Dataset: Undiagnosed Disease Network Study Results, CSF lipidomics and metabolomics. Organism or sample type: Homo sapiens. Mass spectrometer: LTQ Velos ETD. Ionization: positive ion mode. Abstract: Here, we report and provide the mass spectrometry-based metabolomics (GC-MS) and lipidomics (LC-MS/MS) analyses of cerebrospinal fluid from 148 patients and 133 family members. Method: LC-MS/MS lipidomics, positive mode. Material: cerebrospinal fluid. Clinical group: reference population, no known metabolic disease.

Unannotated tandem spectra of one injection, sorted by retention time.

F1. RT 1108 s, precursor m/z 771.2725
162.9561	999
184.0741	888
711.4328	305
712.4396	169
549.4873	109
97.9499	61
264.2642	58
584.5918	53
192.9844	51
535.1543	50
320.0068	48
460.9352	48
255.2239	47
323.3527	45

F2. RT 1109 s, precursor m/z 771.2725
711.4557	999
712.4575	522
184.0840	25
587.4991	22
588.5138	21
753.4522	19
590.6450	14
752.5162	11

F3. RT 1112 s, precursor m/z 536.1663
281.0522	999
299.0627	585
149.0454	486
415.0384	391
344.9776	165
147.0662	160
341.0190	155
326.9670	137
221.0852	130
223.0645	95
359.0302	91
167.0561	42
225.0438	37
239.0960	36

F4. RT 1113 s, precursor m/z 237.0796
219.2225	999
220.0375	299
104.0977	254
179.1224	232
123.0859	166
152.1751	115
138.1772	100
191.1797	78
181.0475	74
139.0262	55
149.1727	49
209.0737	46
171.1967	37
201.1391	37

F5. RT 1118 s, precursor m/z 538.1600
283.0492	999
281.0521	873
149.0453	821
417.0359	706
301.0599	637
299.0625	556
282.0523	408
147.0661	275
300.0628	250
343.0167	225
151.0419	218
346.9749	215
328.9644	208
221.0853	135

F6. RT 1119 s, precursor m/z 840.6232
755.6149	999
655.6689	494
780.6152	150
782.6050	136
781.5486	126
754.9496	83
808.6218	81
526.3582	80
823.6855	56
478.4304	47
763.6199	32
793.6871	30
699.3441	29
657.5245	25

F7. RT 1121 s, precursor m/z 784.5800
184.0021	999
185.0360	270
186.0323	120
725.6217	14

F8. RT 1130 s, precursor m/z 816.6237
799.6427	999
758.6779	645
502.4005	577
675.5967	401
631.6161	324
757.5967	305
780.7308	223
478.4108	203
781.5274	201
798.6863	190
674.9706	179
756.3749	152
688.2222	104
797.7600	99

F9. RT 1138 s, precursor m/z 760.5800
184.0348	999
185.0383	228
186.0280	44
743.5616	22
700.5000	14
497.3676	11
701.5367	11

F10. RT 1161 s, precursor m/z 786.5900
184.0368	999
185.0324	267
185.9980	107
786.5991	82
727.5203	47
769.3418	11

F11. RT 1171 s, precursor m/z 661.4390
605.3772	999
549.3144	820
661.4391	490
493.2516	235
437.1878	21

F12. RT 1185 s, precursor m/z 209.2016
191.0887	999
182.1610	803
149.0877	664
167.0505	433
139.1852	322
152.1143	292
100.1195	203
124.1604	139
151.1720	120
135.1504	107
163.0544	63
181.1233	60
190.0106	50
168.1347	45
